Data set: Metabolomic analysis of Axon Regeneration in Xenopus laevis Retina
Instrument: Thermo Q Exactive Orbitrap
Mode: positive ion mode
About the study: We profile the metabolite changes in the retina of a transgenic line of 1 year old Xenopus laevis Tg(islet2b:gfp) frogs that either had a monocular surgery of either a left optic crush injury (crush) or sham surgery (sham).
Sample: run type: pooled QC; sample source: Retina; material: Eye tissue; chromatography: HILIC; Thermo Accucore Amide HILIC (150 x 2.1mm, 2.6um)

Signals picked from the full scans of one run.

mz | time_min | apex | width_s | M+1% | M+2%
228.269 | 0.20 | 5.3e5 | 4 | 14 | -
371.092 | 0.20 | 4.6e5 | 4 | 19 | -
301.075 | 0.20 | 4.6e5 | 4 | - | -
118.123 | 0.20 | 4.3e5 | 4 | - | -
365.157 | 0.20 | 3.8e5 | 4 | 18 | -
326.378 | 0.20 | 3.6e5 | 4 | 24 | -
387.087 | 0.20 | 3.6e5 | 4 | 30 | -
318.279 | 0.20 | 3.5e5 | 4 | - | -
203.175 | 0.20 | 3.5e5 | 4 | - | -
361.365 | 0.20 | 3.3e5 | 4 | 13 | -
336.274 | 0.20 | 3.3e5 | 4 | 24 | -
212.149 | 0.20 | 3.2e5 | 4 | - | -
173.078 | 0.20 | 3.2e5 | 4 | - | -
195.123 | 0.20 | 3.2e5 | 4 | - | -
527.274 | 0.20 | 3.1e5 | 4 | 32 | 40
409.183 | 0.20 | 3.0e5 | 4 | - | -
271.152 | 0.20 | 3.0e5 | 4 | - | -
116.107 | 0.20 | 3.0e5 | 4 | - | -
350.167 | 0.20 | 2.8e5 | 4 | 26 | -
155.145 | 0.20 | 2.8e5 | 4 | - | -
119.118 | 0.20 | 2.7e5 | 4 | - | -
321.131 | 0.20 | 2.6e5 | 4 | - | -
597.339 | 0.20 | 2.6e5 | 4 | 27 | -
270.279 | 0.20 | 2.5e5 | 4 | - | -
277.078 | 0.20 | 2.5e5 | 4 | - | -
348.326 | 0.20 | 2.5e5 | 4 | 22 | -
449.287 | 0.20 | 2.5e5 | 4 | 28 | -
483.248 | 0.20 | 2.5e5 | 4 | 24 | 30
553.313 | 0.20 | 2.4e5 | 4 | 31 | -
631.301 | 0.20 | 2.3e5 | 4 | 40 | 36
160.133 | 0.20 | 2.3e5 | 4 | - | -
453.209 | 0.20 | 2.3e5 | 4 | - | -
587.274 | 0.20 | 2.2e5 | 4 | 28 | 33
296.295 | 0.20 | 2.2e5 | 4 | - | -
242.284 | 0.20 | 2.2e5 | 4 | - | -
155.154 | 0.20 | 2.2e5 | 4 | - | -
239.149 | 0.20 | 2.1e5 | 4 | - | -
312.289 | 0.20 | 2.0e5 | 4 | - | -
675.327 | 0.20 | 2.0e5 | 4 | 39 | 30
641.366 | 0.20 | 1.9e5 | 4 | 38 | -
615.327 | 0.20 | 1.9e5 | 4 | 26 | -
338.261 | 0.20 | 1.9e5 | 4 | 22 | 29
277.105 | 0.20 | 1.9e5 | 4 | - | -
278.067 | 0.20 | 1.9e5 | 7 | - | -
314.305 | 0.20 | 1.9e5 | 4 | - | -
141.139 | 0.20 | 1.8e5 | 4 | - | -
233.079 | 0.20 | 1.8e5 | 4 | - | -
291.216 | 0.20 | 1.8e5 | 4 | - | -
259.152 | 0.20 | 1.7e5 | 4 | - | -
153.139 | 0.20 | 1.7e5 | 4 | - | -
118.087 | 0.20 | 1.7e5 | 4 | - | -
255.157 | 0.20 | 1.6e5 | 4 | - | -
74.096 | 0.20 | 1.6e5 | 4 | - | -
329.193 | 0.20 | 1.6e5 | 4 | - | -
111.092 | 0.20 | 1.5e5 | 4 | - | -
342.336 | 0.20 | 1.5e5 | 4 | - | -
91.055 | 0.20 | 1.5e5 | 4 | - | -
330.315 | 0.20 | 1.5e5 | 4 | - | -
309.227 | 0.20 | 1.5e5 | 4 | - | -
270.315 | 0.20 | 1.5e5 | 4 | - | -
509.287 | 0.20 | 1.5e5 | 4 | - | -
543.248 | 0.20 | 1.4e5 | 4 | - | -
312.362 | 0.20 | 1.4e5 | 4 | - | -
289.141 | 0.20 | 1.4e5 | 4 | - | -
245.136 | 0.20 | 1.4e5 | 4 | - | -
174.185 | 0.20 | 1.4e5 | 4 | - | -
302.284 | 0.20 | 1.4e5 | 4 | - | -
144.138 | 0.20 | 1.3e5 | 4 | - | -
183.162 | 0.20 | 1.3e5 | 4 | - | -
405.261 | 0.20 | 1.3e5 | 4 | - | -
341.266 | 0.20 | 1.3e5 | 4 | - | -
202.180 | 0.20 | 1.3e5 | 4 | - | -
158.154 | 0.20 | 1.3e5 | 4 | - | -
129.139 | 0.20 | 1.3e5 | 4 | - | -
121.975 | 0.20 | 1.3e5 | 4 | - | -
685.392 | 0.20 | 1.3e5 | 4 | - | -
208.118 | 0.20 | 1.3e5 | 4 | - | -
374.341 | 0.20 | 1.3e5 | 4 | - | -
371.240 | 0.20 | 1.3e5 | 4 | - | -
90.977 | 0.20 | 1.3e5 | 4 | - | -
497.235 | 0.20 | 1.2e5 | 4 | - | -
228.232 | 0.20 | 1.2e5 | 4 | - | -
425.287 | 0.20 | 1.2e5 | 4 | - | -
315.178 | 0.20 | 1.2e5 | 4 | - | -
254.284 | 0.20 | 1.2e5 | 5 | - | -
222.170 | 0.20 | 1.1e5 | 4 | - | -
327.250 | 0.20 | 1.1e5 | 5 | - | -
558.182 | 0.20 | 1.1e5 | 4 | - | -
719.353 | 0.20 | 1.1e5 | 4 | 44 | -
347.183 | 0.20 | 1.1e5 | 4 | - | -
439.222 | 0.20 | 1.1e5 | 4 | - | -
172.170 | 0.20 | 1.0e5 | 5 | - | -
183.194 | 0.20 | 1.0e5 | 4 | - | -
188.165 | 0.20 | 1.0e5 | 6 | - | -
172.980 | 0.20 | 1.0e5 | 6 | - | -
303.141 | 0.20 | 1.0e5 | 4 | - | -
408.244 | 0.20 | 9.9e4 | 4 | - | -
394.213 | 0.20 | 9.8e4 | 4 | - | -
231.120 | 0.20 | 9.7e4 | 5 | - | -
347.130 | 0.20 | 9.7e4 | 4 | - | -
174.149 | 0.20 | 9.7e4 | 6 | - | -
141.102 | 0.20 | 9.5e4 | 4 | - | -
272.295 | 0.20 | 9.4e4 | 4 | - | -
703.379 | 0.20 | 9.4e4 | 4 | - | -
538.343 | 0.20 | 9.2e4 | 4 | - | -
389.250 | 0.20 | 9.2e4 | 4 | - | -
380.213 | 0.20 | 8.8e4 | 4 | - | -
240.967 | 0.20 | 8.7e4 | 4 | - | -
280.300 | 0.20 | 8.7e4 | 5 | - | -
496.093 | 0.20 | 8.6e4 | 4 | - | -
355.282 | 0.20 | 8.5e4 | 4 | - | -
414.336 | 0.20 | 8.3e4 | 3 | - | -
340.321 | 0.20 | 8.3e4 | 4 | - | -
284.321 | 0.38 | 3.5e5 | 7 | - | -
284.341 | 0.38 | 1.8e5 | 5 | - | -
796.540 | 0.38 | 9.0e4 | 7 | - | -
88.113 | 0.41 | 1.4e6 | 4 | - | -
95.061 | 0.41 | 4.8e5 | 6 | - | -
100.112 | 0.41 | 1.8e5 | 7 | - | -
347.182 | 0.41 | 1.1e5 | 7 | - | -
188.164 | 0.41 | 9.8e4 | 7 | - | -
101.108 | 0.41 | 9.5e4 | 5 | - | -
545.245 | 0.41 | 9.1e4 | 7 | - | -
349.183 | 0.43 | 1.3e6 | 4 | 18 | -
233.201 | 0.43 | 1.3e6 | 4 | 15 | -
532.384 | 0.43 | 1.2e6 | 4 | 30 | -
296.243 | 0.43 | 1.2e6 | 4 | 15 | -
337.146 | 0.43 | 1.2e6 | 4 | 16 | -
576.410 | 0.43 | 1.2e6 | 4 | 28 | 6
144.982 | 0.43 | 1.2e6 | 3 | - | -
313.198 | 0.43 | 1.1e6 | 4 | 13 | -
566.345 | 0.43 | 1.1e6 | 4 | 32 | 28
610.371 | 0.43 | 1.0e6 | 4 | - | -
125.107 | 0.43 | 1.0e6 | 6 | 8 | -
432.280 | 0.43 | 1.0e6 | 4 | 22 | -
75.100 | 0.43 | 1.0e6 | 4 | - | -
196.206 | 0.43 | 9.9e5 | 4 | 11 | -
393.209 | 0.43 | 9.8e5 | 4 | 19 | -
240.180 | 0.43 | 9.7e5 | 4 | 11 | -
488.357 | 0.43 | 9.3e5 | 4 | 28 | -
620.436 | 0.43 | 8.8e5 | 4 | - | -
308.243 | 0.43 | 8.7e5 | 4 | 17 | -
346.310 | 0.43 | 8.6e5 | 4 | 25 | -
79.990 | 0.43 | 8.4e5 | 4 | - | -
215.125 | 0.43 | 8.3e5 | 4 | - | -
522.318 | 0.43 | 8.2e5 | 4 | 28 | -
268.211 | 0.43 | 8.2e5 | 4 | 12 | -
328.232 | 0.43 | 8.1e5 | 4 | 14 | -
251.185 | 0.43 | 8.1e5 | 4 | 12 | -
493.313 | 0.43 | 8.0e5 | 4 | 26 | -
371.092 | 0.43 | 7.9e5 | 4 | 25 | -
132.102 | 0.43 | 7.6e5 | 3 | - | -
167.154 | 0.43 | 6.9e5 | 4 | - | -
182.190 | 0.43 | 6.8e5 | 4 | 11 | -
127.123 | 0.43 | 6.7e5 | 3 | - | -
228.268 | 0.43 | 6.7e5 | 4 | 19 | -
476.306 | 0.43 | 6.6e5 | 4 | 26 | -
387.087 | 0.43 | 6.5e5 | 4 | 25 | 12
318.279 | 0.43 | 6.5e5 | 4 | 21 | -
102.128 | 0.43 | 6.5e5 | 7 | - | -
139.123 | 0.43 | 6.4e5 | 4 | - | -
336.274 | 0.43 | 6.4e5 | 4 | 17 | -
698.423 | 0.43 | 6.4e5 | 4 | - | -
146.980 | 0.43 | 5.9e5 | 3 | - | -
350.166 | 0.43 | 5.9e5 | 4 | 20 | 17
444.331 | 0.43 | 5.8e5 | 4 | 29 | -
537.339 | 0.43 | 5.7e5 | 4 | 25 | -
203.175 | 0.43 | 5.7e5 | 4 | - | -
130.159 | 0.43 | 5.5e5 | 6 | - | -
342.101 | 0.43 | 5.4e5 | 5 | - | -
87.092 | 0.43 | 5.4e5 | 4 | - | -
409.183 | 0.43 | 5.3e5 | 4 | 18 | -
664.462 | 0.43 | 5.2e5 | 4 | 40 | -
212.149 | 0.43 | 5.2e5 | 4 | - | -
365.157 | 0.43 | 5.2e5 | 4 | 17 | -
478.292 | 0.43 | 5.1e5 | 4 | 24 | 37
326.378 | 0.43 | 5.1e5 | 4 | 26 | -
571.300 | 0.43 | 5.0e5 | 4 | 17 | 14
449.287 | 0.43 | 5.0e5 | 4 | 24 | -
527.274 | 0.43 | 5.0e5 | 4 | 21 | 38
495.090 | 0.43 | 4.8e5 | 4 | 34 | -
437.235 | 0.43 | 4.8e5 | 6 | 21 | -
372.259 | 0.43 | 4.8e5 | 4 | 17 | -
118.123 | 0.43 | 4.8e5 | 6 | - | -
326.253 | 0.43 | 4.7e5 | 4 | - | -
81.045 | 0.43 | 4.7e5 | 6 | - | -
557.179 | 0.43 | 4.5e5 | 4 | 38 | -
123.079 | 0.43 | 4.5e5 | 6 | - | -
271.151 | 0.43 | 4.4e5 | 4 | - | -
270.279 | 0.43 | 4.4e5 | 4 | - | -
173.078 | 0.43 | 4.4e5 | 4 | - | -
321.131 | 0.43 | 4.4e5 | 4 | - | -
597.339 | 0.43 | 4.3e5 | 4 | 31 | -
348.326 | 0.43 | 4.2e5 | 4 | 24 | 49
483.248 | 0.43 | 4.2e5 | 4 | 27 | 33
114.128 | 0.43 | 4.1e5 | 6 | - | -
453.209 | 0.43 | 4.0e5 | 4 | - | -
195.123 | 0.43 | 3.9e5 | 4 | - | -
301.075 | 0.43 | 3.9e5 | 3 | - | -
553.313 | 0.43 | 3.8e5 | 4 | 29 | -
506.324 | 0.43 | 3.8e5 | 4 | 53 | 31
587.274 | 0.43 | 3.8e5 | 4 | 46 | 38
472.363 | 0.43 | 3.8e5 | 4 | 28 | -
155.144 | 0.43 | 3.8e5 | 4 | - | -
119.118 | 0.43 | 3.7e5 | 4 | - | -
354.284 | 0.43 | 3.7e5 | 4 | - | -
277.077 | 0.43 | 3.7e5 | 4 | - | -
183.162 | 0.43 | 3.7e5 | 4 | - | -
296.294 | 0.43 | 3.6e5 | 5 | - | -
405.053 | 0.43 | 3.5e5 | 4 | 34 | 41
520.332 | 0.43 | 3.5e5 | 4 | 24 | -
314.305 | 0.43 | 3.4e5 | 4 | - | -
631.300 | 0.43 | 3.4e5 | 7 | 36 | 55
641.365 | 0.43 | 3.4e5 | 4 | 31 | -
368.424 | 0.43 | 3.4e5 | 4 | 26 | -
322.135 | 0.43 | 3.3e5 | 4 | 6 | -
366.292 | 0.43 | 3.3e5 | 4 | 26 | 35
708.488 | 0.43 | 3.3e5 | 4 | 39 | -
543.248 | 0.43 | 3.3e5 | 5 | - | -
242.284 | 0.43 | 3.2e5 | 4 | - | -
312.289 | 0.43 | 3.2e5 | 4 | - | -
615.326 | 0.43 | 3.2e5 | 4 | 23 | 28
313.321 | 0.43 | 3.1e5 | 4 | - | -
342.336 | 0.43 | 3.1e5 | 4 | - | -
329.193 | 0.43 | 3.1e5 | 4 | - | -
132.003 | 0.43 | 3.0e5 | 5 | - | -
742.449 | 0.43 | 3.0e5 | 4 | 47 | 28
511.085 | 0.43 | 2.9e5 | 4 | 47 | -
685.391 | 0.43 | 2.9e5 | 4 | 32 | -
602.236 | 0.43 | 2.9e5 | 6 | 38 | -
277.105 | 0.43 | 2.9e5 | 4 | - | -
497.235 | 0.43 | 2.9e5 | 4 | - | -
285.328 | 0.43 | 2.9e5 | 5 | - | -
612.367 | 0.43 | 2.9e5 | 7 | 37 | -
155.154 | 0.43 | 2.9e5 | 4 | - | -
233.078 | 0.43 | 2.9e5 | 4 | - | -
675.326 | 0.43 | 2.8e5 | 4 | 34 | 49
625.392 | 0.43 | 2.8e5 | 4 | 35 | -
656.393 | 0.43 | 2.8e5 | 4 | - | -
655.400 | 0.43 | 2.8e5 | 4 | - | -
338.260 | 0.43 | 2.7e5 | 4 | - | -
69.045 | 0.43 | 2.7e5 | 7 | - | -
481.261 | 0.43 | 2.6e5 | 6 | 37 | -
416.285 | 0.43 | 2.6e5 | 4 | - | -
405.261 | 0.43 | 2.6e5 | 4 | - | -
516.389 | 0.43 | 2.6e5 | 4 | 28 | -
289.141 | 0.43 | 2.6e5 | 5 | - | -
278.067 | 0.43 | 2.6e5 | 5 | - | -
116.107 | 0.43 | 2.6e5 | 5 | - | -
239.149 | 0.43 | 2.6e5 | 4 | - | -
581.365 | 0.43 | 2.5e5 | 6 | 38 | -
546.399 | 0.43 | 2.5e5 | 4 | - | -
460.276 | 0.43 | 2.5e5 | 4 | 31 | -
462.297 | 0.43 | 2.4e5 | 4 | 37 | -
270.315 | 0.43 | 2.4e5 | 4 | - | -
371.240 | 0.43 | 2.4e5 | 4 | - | -
160.133 | 0.43 | 2.4e5 | 4 | - | -
719.352 | 0.43 | 2.3e5 | 4 | - | -
245.136 | 0.43 | 2.3e5 | 4 | - | -
428.336 | 0.43 | 2.3e5 | 4 | - | -
341.266 | 0.43 | 2.3e5 | 4 | - | -
158.154 | 0.43 | 2.3e5 | 4 | - | -
141.139 | 0.43 | 2.3e5 | 4 | - | -
118.086 | 0.43 | 2.3e5 | 4 | - | -
312.362 | 0.43 | 2.3e5 | 4 | - | -
115.123 | 0.43 | 2.3e5 | 6 | - | -
259.151 | 0.43 | 2.3e5 | 4 | - | -
330.315 | 0.43 | 2.2e5 | 4 | - | -
425.287 | 0.43 | 2.2e5 | 5 | - | -
391.193 | 0.43 | 2.2e5 | 4 | - | -
479.095 | 0.43 | 2.2e5 | 4 | 35 | -
374.341 | 0.43 | 2.2e5 | 4 | - | -
590.425 | 0.43 | 2.1e5 | 4 | - | -
474.291 | 0.43 | 2.1e5 | 4 | 37 | -
550.350 | 0.43 | 2.0e5 | 4 | - | -
90.092 | 0.43 | 2.0e5 | 4 | - | -
509.287 | 0.43 | 2.0e5 | 4 | - | -
630.267 | 0.43 | 2.0e5 | 5 | 54 | -
434.266 | 0.43 | 2.0e5 | 4 | - | -
302.284 | 0.43 | 2.0e5 | 5 | - | -
786.476 | 0.43 | 2.0e5 | 4 | 53 | -
322.295 | 0.43 | 2.0e5 | 6 | - | -
315.177 | 0.43 | 1.9e5 | 4 | - | -
255.156 | 0.43 | 1.9e5 | 4 | - | -
153.139 | 0.43 | 1.9e5 | 4 | - | -
373.219 | 0.43 | 1.9e5 | 5 | - | -
174.185 | 0.43 | 1.9e5 | 5 | - | -
91.055 | 0.43 | 1.9e5 | 6 | - | -
254.284 | 0.43 | 1.9e5 | 5 | - | -
336.310 | 0.43 | 1.8e5 | 6 | - | -
347.130 | 0.43 | 1.8e5 | 4 | - | -
439.222 | 0.43 | 1.8e5 | 4 | - | -
752.514 | 0.43 | 1.8e5 | 4 | 53 | -
121.975 | 0.43 | 1.8e5 | 6 | - | -
71.082 | 0.43 | 1.8e5 | 4 | - | -
634.451 | 0.43 | 1.8e5 | 4 | - | -
380.213 | 0.43 | 1.8e5 | 4 | - | -
250.201 | 0.43 | 1.8e5 | 6 | - | -
355.281 | 0.43 | 1.8e5 | 5 | - | -
295.088 | 0.43 | 1.8e5 | 5 | - | -
272.294 | 0.43 | 1.7e5 | 5 | - | -
111.092 | 0.43 | 1.7e5 | 5 | - | -
338.166 | 0.43 | 1.7e5 | 4 | - | -
317.049 | 0.43 | 1.7e5 | 6 | - | -
364.341 | 0.43 | 1.7e5 | 4 | - | -
303.141 | 0.43 | 1.7e5 | 5 | - | -
389.250 | 0.43 | 1.7e5 | 4 | - | -
700.419 | 0.43 | 1.7e5 | 4 | - | -
228.232 | 0.43 | 1.6e5 | 5 | - | -
222.170 | 0.43 | 1.6e5 | 4 | - | -
499.222 | 0.43 | 1.6e5 | 6 | - | -
541.261 | 0.43 | 1.6e5 | 7 | - | -
400.305 | 0.43 | 1.6e5 | 4 | - | -
202.180 | 0.43 | 1.6e5 | 4 | - | -
291.216 | 0.43 | 1.6e5 | 5 | - | -
551.354 | 0.43 | 1.6e5 | 4 | - | -
208.118 | 0.43 | 1.5e5 | 4 | - | -
408.244 | 0.43 | 1.5e5 | 7 | - | -
703.378 | 0.43 | 1.5e5 | 4 | - | -
285.290 | 0.43 | 1.5e5 | 4 | - | -
564.358 | 0.43 | 1.5e5 | 7 | - | -
280.300 | 0.43 | 1.5e5 | 6 | - | -
560.415 | 0.43 | 1.5e5 | 4 | - | -
669.418 | 0.43 | 1.5e5 | 4 | - | -
299.306 | 0.43 | 1.5e5 | 4 | - | -
525.288 | 0.43 | 1.5e5 | 4 | - | -
763.379 | 0.43 | 1.5e5 | 5 | - | -
327.250 | 0.43 | 1.5e5 | 4 | - | -
380.336 | 0.43 | 1.4e5 | 6 | - | -
258.279 | 0.43 | 1.4e5 | 6 | - | -
368.352 | 0.43 | 1.4e5 | 8 | - | -
465.261 | 0.43 | 1.4e5 | 6 | - | -
394.352 | 0.43 | 1.4e5 | 5 | - | -
659.352 | 0.43 | 1.4e5 | 7 | - | -
403.193 | 0.43 | 1.4e5 | 7 | - | -
141.102 | 0.43 | 1.4e5 | 6 | - | -
172.169 | 0.43 | 1.4e5 | 6 | - | -
299.183 | 0.43 | 1.4e5 | 7 | - | -
290.166 | 0.43 | 1.4e5 | 4 | - | -
729.418 | 0.43 | 1.3e5 | 5 | - | -
378.357 | 0.43 | 1.3e5 | 8 | - | -
144.138 | 0.43 | 1.3e5 | 6 | - | -
259.115 | 0.43 | 1.3e5 | 6 | - | -
597.131 | 0.43 | 1.3e5 | 5 | - | -
293.045 | 0.43 | 1.2e5 | 7 | - | -
551.252 | 0.43 | 1.2e5 | 7 | - | -
403.081 | 0.43 | 1.2e5 | 5 | - | -
129.139 | 0.43 | 1.2e5 | 7 | - | -
536.364 | 0.43 | 1.2e5 | 4 | - | -
508.332 | 0.43 | 1.2e5 | 7 | - | -
502.373 | 0.43 | 1.2e5 | 4 | - | -
414.336 | 0.43 | 1.2e5 | 8 | - | -
309.227 | 0.43 | 1.2e5 | 4 | - | -
294.227 | 0.43 | 1.2e5 | 5 | - | -
280.191 | 0.43 | 1.1e5 | 4 | - | -
830.501 | 0.43 | 1.1e5 | 4 | 21 | -
355.124 | 0.43 | 1.1e5 | 4 | - | -
339.120 | 0.43 | 1.1e5 | 4 | - | -
392.213 | 0.43 | 1.1e5 | 4 | - | -
457.132 | 0.43 | 1.1e5 | 5 | - | -
452.321 | 0.43 | 1.1e5 | 7 | - | -
106.065 | 0.43 | 1.1e5 | 7 | - | -
254.196 | 0.43 | 1.1e5 | 5 | - | -
342.212 | 0.43 | 1.1e5 | 5 | - | -
366.198 | 0.43 | 1.1e5 | 5 | - | -
278.232 | 0.43 | 1.1e5 | 8 | - | -
82.053 | 0.43 | 1.0e5 | 4 | - | -
678.478 | 0.43 | 1.0e5 | 4 | - | -
122.097 | 0.43 | 1.0e5 | 5 | - | -
214.216 | 0.43 | 1.0e5 | 9 | - | -
368.177 | 0.43 | 1.0e5 | 5 | - | -
441.176 | 0.43 | 1.0e5 | 4 | - | -
121.016 | 0.43 | 1.0e5 | 7 | - | -
417.208 | 0.43 | 1.0e5 | 7 | - | -
116.144 | 0.43 | 1.0e5 | 5 | - | -
347.167 | 0.43 | 9.9e4 | 7 | - | -
713.444 | 0.43 | 9.9e4 | 5 | - | -
608.384 | 0.43 | 9.7e4 | 7 | - | -
276.268 | 0.43 | 9.7e4 | 8 | - | -
604.441 | 0.43 | 9.5e4 | 4 | - | -
611.355 | 0.43 | 9.5e4 | 6 | - | -
408.368 | 0.43 | 9.4e4 | 5 | - | -
595.380 | 0.43 | 9.2e4 | 4 | - | -
254.159 | 0.43 | 9.2e4 | 9 | - | -
525.318 | 0.43 | 9.1e4 | 6 | - | -
136.112 | 0.43 | 9.1e4 | 7 | - | -
334.287 | 0.43 | 9.0e4 | 5 | - | -
293.108 | 0.43 | 8.9e4 | 5 | - | -
231.120 | 0.43 | 8.8e4 | 4 | - | -
266.196 | 0.43 | 8.8e4 | 7 | - | -
705.134 | 0.43 | 8.7e4 | 4 | - | -
422.383 | 0.43 | 8.7e4 | 6 | - | -
594.375 | 0.43 | 8.7e4 | 4 | - | -
355.114 | 0.43 | 8.6e4 | 8 | - | -
452.394 | 0.43 | 8.5e4 | 7 | - | -
585.288 | 0.43 | 8.5e4 | 5 | - | -
457.276 | 0.43 | 8.4e4 | 7 | - | -
639.406 | 0.43 | 8.4e4 | 7 | - | -
571.121 | 0.43 | 8.4e4 | 5 | - | -
552.347 | 0.43 | 8.4e4 | 6 | - | -
